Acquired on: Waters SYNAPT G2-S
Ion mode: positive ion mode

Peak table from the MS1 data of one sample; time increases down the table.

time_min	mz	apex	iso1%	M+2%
10.32	336.837	5.1e2	-	-
10.32	216.923	3.9e2	-	-
10.32	180.114	3.9e2	-	-
10.32	402.357	2.8e2	-	-
10.32	559.091	2.6e2	-	-
10.32	209.127	2.3e2	-	-
10.32	303.141	2.2e2	-	-
10.32	134.098	2.2e2	-	-
10.32	488.782	2.2e2	-	-
10.38	174.128	1.1e3	-	-
10.38	347.133	4.5e2	-	-
10.38	303.104	4.4e2	-	-
10.38	557.097	3.9e2	-	-
10.38	133.076	3.5e2	-	-
10.38	164.143	2.5e2	-	-
10.38	565.234	2.3e2	-	-
10.38	222.851	2.2e2	-	-
10.38	179.118	2.1e2	-	-
10.38	252.874	2.1e2	-	-
10.38	587.246	2.0e2	-	-
10.46	360.245	9.7e2	-	-
10.46	261.131	7.6e2	-	-
10.46	505.168	3.9e2	-	-
10.46	167.079	3.6e2	-	-
10.46	259.150	3.6e2	-	-
10.46	203.129	3.5e2	-	-
10.46	221.077	2.5e2	-	-
10.46	185.889	2.4e2	-	-
10.46	284.330	1.9e2	-	-
10.52	236.169	7.8e2	-	-
10.52	271.151	7.8e2	-	-
10.52	289.125	5.7e2	-	-
10.52	136.022	5.6e2	-	-
10.52	353.211	4.4e2	-	-
10.52	187.095	4.1e2	-	-
10.52	135.092	4.1e2	-	-
10.52	166.134	2.8e2	-	-
10.52	199.094	2.6e2	-	-
10.52	216.131	2.6e2	-	-
10.52	189.052	2.4e2	-	-
10.52	160.099	2.4e2	-	-
10.52	138.091	1.9e2	-	-
10.57	705.511	6.6e2	-	-
10.57	414.270	5.4e2	-	-
10.57	318.124	4.6e2	-	-
10.57	514.877	3.4e2	-	-
10.57	698.767	2.3e2	-	-
10.65	409.271	2.6e3	-	-
10.65	429.239	2.1e3	19	-
10.65	485.379	1.9e3	-	-
10.65	368.870	4.9e2	-	-
10.65	178.135	4.2e2	-	-
10.65	161.107	3.6e2	-	-
10.65	241.178	2.6e2	-	-
10.65	430.388	2.5e2	-	-
10.71	137.071	7.4e2	-	-
10.71	262.180	2.4e2	-	-
10.79	331.213	5.1e2	-	-
10.79	277.106	4.9e2	-	-
10.79	363.106	2.1e2	-	-
10.79	200.185	1.9e2	-	-
10.84	207.113	4.3e2	-	-
10.84	280.098	3.8e2	-	-
10.84	245.137	3.0e2	-	-
10.84	174.103	2.4e2	-	-
10.84	350.253	2.2e2	-	-
10.84	121.077	1.9e2	-	-
10.84	245.116	1.8e2	-	-
10.92	245.100	9.7e2	-	-
10.92	151.123	4.8e2	-	-
10.92	231.121	4.7e2	-	-
10.92	259.117	3.4e2	-	-
10.92	297.242	2.9e2	-	-
10.92	420.887	2.5e2	-	-
10.92	175.124	2.5e2	-	-
10.92	305.152	2.4e2	-	-
10.92	681.270	2.2e2	-	-
10.92	400.218	2.2e2	-	-
10.92	120.081	1.9e2	-	-
10.92	127.086	1.8e2	-	-
10.98	632.112	3.7e3	-	-
10.98	633.111	3.1e3	-	-
10.98	638.213	2.2e3	-	-
10.98	332.330	6.3e2	-	-
10.98	354.284	5.0e2	-	-
10.98	240.003	3.9e2	-	-
10.98	229.106	3.7e2	-	-
10.98	192.113	2.9e2	-	-
10.98	302.079	2.5e2	-	-
10.98	280.094	2.3e2	-	-
10.98	172.154	2.2e2	-	-
10.98	327.229	2.0e2	-	-
10.98	317.047	1.8e2	-	-
11.04	457.272	2.5e3	31	-
11.04	441.297	1.6e3	28	-
11.04	188.118	3.9e2	-	-
11.04	153.114	3.2e2	-	-
11.04	259.094	3.0e2	-	-
11.04	366.239	2.6e2	-	-
11.04	631.271	2.4e2	-	-
11.04	357.237	2.2e2	-	-
11.04	380.900	2.1e2	-	-
11.04	141.068	2.0e2	-	-
11.04	176.994	1.6e2	-	-
11.11	201.111	4.2e2	-	-
11.11	377.213	2.8e2	-	-
11.11	835.605	2.5e2	-	-
11.11	189.139	1.7e2	-	-
11.17	342.859	3.9e2	-	-
11.17	168.113	3.1e2	-	-
11.17	152.082	2.8e2	-	-
11.17	287.146	2.6e2	-	-
11.17	173.108	2.4e2	-	-
11.17	202.136	2.1e2	-	-
11.17	209.126	2.1e2	-	-
11.17	740.753	1.7e2	-	-
11.25	452.832	4.4e2	-	-
11.25	178.123	4.0e2	-	-
11.25	135.003	3.7e2	-	-
11.25	261.073	2.9e2	-	-
11.25	182.190	2.8e2	-	-
11.25	241.175	2.8e2	-	-
11.25	141.103	2.6e2	-	-
11.25	208.145	2.3e2	-	-
11.25	329.229	2.1e2	-	-
11.31	682.795	4.2e2	-	-
11.31	368.424	2.5e2	-	-
11.31	250.177	2.4e2	-	-
11.31	409.271	1.8e2	-	-
11.39	150.103	6.8e2	-	-
11.39	124.923	4.3e2	-	-
11.39	445.164	3.7e2	-	-
11.39	245.114	2.7e2	-	-
11.39	164.128	1.9e2	-	-
11.44	701.407	4.3e3	-	-
11.44	685.435	2.4e3	-	-
11.44	637.244	3.2e2	-	-
11.44	192.138	3.1e2	-	-
11.44	505.167	3.0e2	-	-
11.44	666.828	2.1e2	-	-
11.44	102.128	2.0e2	-	-
11.44	286.952	1.7e2	-	-
11.50	243.120	9.9e2	-	-
11.50	139.098	4.6e2	-	-
11.50	184.112	3.2e2	-	-
11.50	400.819	2.6e2	-	-
11.50	373.219	2.4e2	-	-
11.50	127.087	2.3e2	-	-
11.50	181.106	2.1e2	-	-
11.50	401.145	1.5e2	-	-
11.58	229.155	3.7e2	-	-
11.58	138.091	2.8e2	-	-
11.58	595.236	2.7e2	-	-
11.58	163.087	2.2e2	-	-
11.58	124.076	2.2e2	-	-
11.58	343.172	1.8e2	-	-
11.58	334.098	1.7e2	-	-
11.63	232.899	5.1e2	-	-
11.63	377.210	3.2e2	-	-
11.63	396.878	2.8e2	-	-
11.63	691.487	2.5e2	-	-
11.63	846.704	2.4e2	-	-
11.63	191.028	1.7e2	-	-
11.63	361.244	1.6e2	-	-
11.71	485.302	4.2e2	-	-
11.71	194.129	3.8e2	-	-
11.71	164.144	2.8e2	-	-
11.71	153.140	2.7e2	-	-
11.71	782.728	2.3e2	-	-
11.71	169.134	2.1e2	-	-
11.71	355.152	2.0e2	-	-
11.71	262.114	1.4e2	-	-
11.77	373.120	8.6e2	-	-
11.77	425.135	3.1e2	-	-
11.77	355.287	2.8e2	-	-
11.77	630.790	2.6e2	-	-
11.77	181.110	2.4e2	-	-
11.77	441.106	2.3e2	-	-
11.77	191.118	2.2e2	-	-
11.77	714.734	2.0e2	-	-
11.85	377.120	9.3e2	-	-
11.85	357.147	7.9e2	-	-
11.85	315.176	5.5e2	-	-
11.85	614.805	4.8e2	-	-
11.85	389.095	4.5e2	40	-
11.85	236.170	3.2e2	-	-
11.85	834.752	1.8e2	-	-
11.90	123.092	1.3e3	-	-
11.90	412.847	2.5e2	-	-
11.90	604.784	2.1e2	-	-
11.96	179.118	3.8e2	-	-
11.96	352.102	3.3e2	-	-
11.96	245.135	3.1e2	-	-
11.96	402.358	2.9e2	-	-
11.96	366.136	2.1e2	-	-
11.96	808.746	1.9e2	-	-
11.96	179.155	1.9e2	-	-
11.96	818.780	1.8e2	-	-
11.96	126.112	1.7e2	-	-
11.96	126.103	1.7e2	-	-
11.96	349.181	1.6e2	-	-
12.04	207.112	4.4e2	-	-
12.04	191.129	3.5e2	-	-
12.04	216.126	3.4e2	-	-
12.04	239.090	3.2e2	-	-
12.04	194.120	3.2e2	-	-
12.04	400.216	2.2e2	-	-
12.04	362.150	2.2e2	-	-
12.04	360.363	1.8e2	-	-
12.10	342.861	5.3e2	-	-
12.10	593.218	3.4e2	-	-
12.10	201.111	3.3e2	-	-
12.10	536.163	2.4e2	-	-
12.10	565.233	2.1e2	-	-
12.10	282.278	2.1e2	-	-
12.10	328.885	1.8e2	-	-
12.10	688.739	1.6e2	-	-
12.18	779.144	9.7e2	-	-
12.18	734.808	5.1e2	-	-
12.18	557.090	4.3e2	-	-
12.18	178.097	3.6e2	-	-
12.18	156.043	2.9e2	-	-
12.18	758.217	2.7e2	-	-
12.18	461.140	2.5e2	-	-
12.18	175.099	2.3e2	-	-
12.18	289.155	2.3e2	-	-
12.18	313.235	1.9e2	-	-
12.18	327.229	1.9e2	-	-
12.23	781.146	5.1e2	-	-
12.23	845.694	3.0e2	-	-
12.23	386.843	2.2e2	-	-
12.31	201.071	5.5e2	-	-
12.31	297.239	3.5e2	-	-
12.31	255.976	2.1e2	-	-
12.31	261.146	1.6e2	-	-
12.37	149.107	5.8e2	-	-
12.37	148.113	5.7e2	-	-
12.37	750.790	4.4e2	-	-
12.37	292.073	3.7e2	-	-
12.37	347.131	3.4e2	-	-
12.37	401.141	2.9e2	-	-
12.37	168.139	2.2e2	-	-
12.37	245.117	2.1e2	-	-
12.37	141.066	1.9e2	-	-
12.37	363.104	1.8e2	-	-
12.42	179.064	1.2e3	-	-
12.42	585.992	6.3e2	65	-
12.42	165.103	4.8e2	-	-
12.42	606.330	3.5e2	-	-
12.42	639.973	3.2e2	-	-
12.42	637.244	2.2e2	-	-
12.50	625.297	5.9e2	58	-
12.50	590.622	4.8e2	108	-
12.50	174.085	4.3e2	-	-
12.50	571.318	4.1e2	-	-
12.50	645.298	3.8e2	-	-
12.50	616.280	3.1e2	-	-
12.50	556.641	3.0e2	-	-
12.50	177.138	2.7e2	-	-
12.50	366.239	2.6e2	-	-
12.50	231.098	2.5e2	-	-
12.50	100.076	2.4e2	-	-
12.50	620.668	2.4e2	-	-
12.50	669.328	2.4e2	-	-
12.50	621.268	2.0e2	-	-
12.50	768.755	1.7e2	-	-
12.50	421.314	1.7e2	-	-
12.56	830.414	5.6e2	-	-
12.56	605.299	4.0e2	-	-
12.56	591.654	3.9e2	-	-
12.56	794.373	3.8e2	106	-
12.56	355.282	3.8e2	-	-
12.56	227.123	3.4e2	-	-
12.56	610.958	3.2e2	-	-
12.56	157.084	3.1e2	-	-
12.56	114.092	2.8e2	-	-
12.56	124.075	2.4e2	-	-
12.56	293.172	2.2e2	-	-
12.56	126.092	2.1e2	-	-
12.56	207.124	2.1e2	-	-
12.56	121.077	2.0e2	-	-
12.56	606.782	2.0e2	-	-
12.64	175.132	5.7e2	-	-
12.64	556.980	5.5e2	-	-
12.64	816.387	5.2e2	-	-
12.64	786.389	4.3e2	65	-
12.64	764.372	4.0e2	85	-
12.64	566.596	3.6e2	-	-
12.64	561.968	3.6e2	98	-
12.64	430.244	3.4e2	-	-
12.64	838.401	2.9e2	-	-
12.64	601.272	2.6e2	-	-
12.64	581.602	2.6e2	-	-
12.64	489.195	2.1e2	-	-
12.64	728.836	1.9e2	-	-
12.64	122.071	1.8e2	-	-
12.64	692.397	1.7e2	-	-
12.64	192.150	1.5e2	-	-
12.70	333.094	1.3e3	-	-
12.70	138.103	1.2e3	-	-
12.70	326.380	5.8e2	-	-
12.70	808.401	3.9e2	-	-
12.70	576.642	3.8e2	-	-
12.70	103.076	3.4e2	-	-
12.70	155.155	3.2e2	-	-
12.70	786.397	3.0e2	-	-
12.70	547.290	3.0e2	-	-
12.70	287.147	3.0e2	-	-
12.70	669.381	2.8e2	-	-
12.70	698.840	2.8e2	-	-
12.70	283.224	2.8e2	-	-
12.70	165.048	2.7e2	-	-
12.70	430.390	2.4e2	-	-
12.70	182.191	2.3e2	-	-
12.70	302.078	2.2e2	-	-
12.70	705.504	2.1e2	-	-
12.77	421.147	7.1e2	-	-
12.77	289.068	6.4e2	-	-
12.77	728.335	6.2e2	-	-
12.77	772.361	6.1e2	59	-
12.77	720.350	6.1e2	52	-
12.77	625.357	4.0e2	72	-
12.77	750.850	3.4e2	-	-
12.77	412.846	2.9e2	-	-
12.77	681.268	2.6e2	-	-
12.77	445.167	2.4e2	-	-
12.77	184.112	1.9e2	-	-
12.83	152.119	7.7e2	-	-
12.83	150.978	3.7e2	-	-
12.83	166.135	2.9e2	-	-
12.83	415.151	2.9e2	-	-
12.83	684.306	2.7e2	-	-
12.83	706.322	2.3e2	-	-
12.83	181.117	1.8e2	-	-
12.89	125.108	2.0e3	-	-
12.89	139.124	5.4e2	-	-
12.89	164.119	5.0e2	-	-
12.89	193.133	4.4e2	-	-
12.89	274.171	4.4e2	-	-
12.89	261.074	3.8e2	-	-
12.89	182.129	2.4e2	-	-
12.97	354.285	5.6e2	-	-
12.97	277.106	3.1e2	-	-
12.97	141.103	3.0e2	-	-
12.97	426.821	2.9e2	-	-
12.97	398.242	2.8e2	-	-
12.97	304.299	2.2e2	-	-
13.02	483.180	5.6e2	-	-
13.02	467.203	3.7e2	-	-
13.02	305.099	3.0e2	-	-
13.10	137.108	1.3e3	-	-
13.10	109.076	9.0e2	-	-
13.10	162.103	7.9e2	-	-
13.10	134.072	3.8e2	-	-
13.10	153.103	3.4e2	-	-
13.16	247.167	2.4e3	-	-
13.16	189.114	8.8e2	-	-
13.16	107.061	8.6e2	-	-
13.16	153.114	3.6e2	-	-
13.16	280.099	3.5e2	-	-
13.24	144.983	3.4e3	-	-
13.24	105.954	3.3e3	-	-
13.24	375.214	2.0e3	21	-
13.24	146.981	1.8e3	-	-
13.24	122.097	1.5e3	-	-
13.24	290.074	1.1e3	-	-
13.24	282.220	8.9e2	-	-
13.24	139.915	8.7e2	-	-
13.24	110.072	8.1e2	-	-
13.24	259.916	6.3e2	-	-
13.24	292.073	5.7e2	-	-
13.24	123.941	5.5e2	-	-
13.24	177.114	5.2e2	-	-
13.24	249.047	4.8e2	-	-
13.24	181.109	4.8e2	-	-
13.24	291.864	4.4e2	-	-
13.24	447.898	4.2e2	-	-
13.24	151.099	3.9e2	-	-
13.24	174.103	3.5e2	-	-
13.24	505.166	2.9e2	-	-
13.30	128.144	2.7e3	-	-
13.30	232.897	1.8e3	-	-
13.30	213.111	1.2e3	-	-
13.30	166.098	9.2e2	-	-
13.30	836.743	8.9e2	-	-
13.30	178.123	8.4e2	-	-
13.30	206.886	7.8e2	-	-
13.30	767.773	6.3e2	-	-
13.30	380.900	5.5e2	-	-
13.30	139.088	4.9e2	-	-
13.30	559.088	4.5e2	-	-
13.30	588.805	4.2e2	-	-
13.30	229.069	4.2e2	-	-
13.30	255.121	4.0e2	-	-
13.30	548.817	3.3e2	-	-
13.30	461.142	2.6e2	-	-
13.30	353.078	2.6e2	-	-
13.36	165.114	4.6e3	-	-
13.36	194.118	3.7e3	-	-
13.36	216.923	9.2e2	-	-
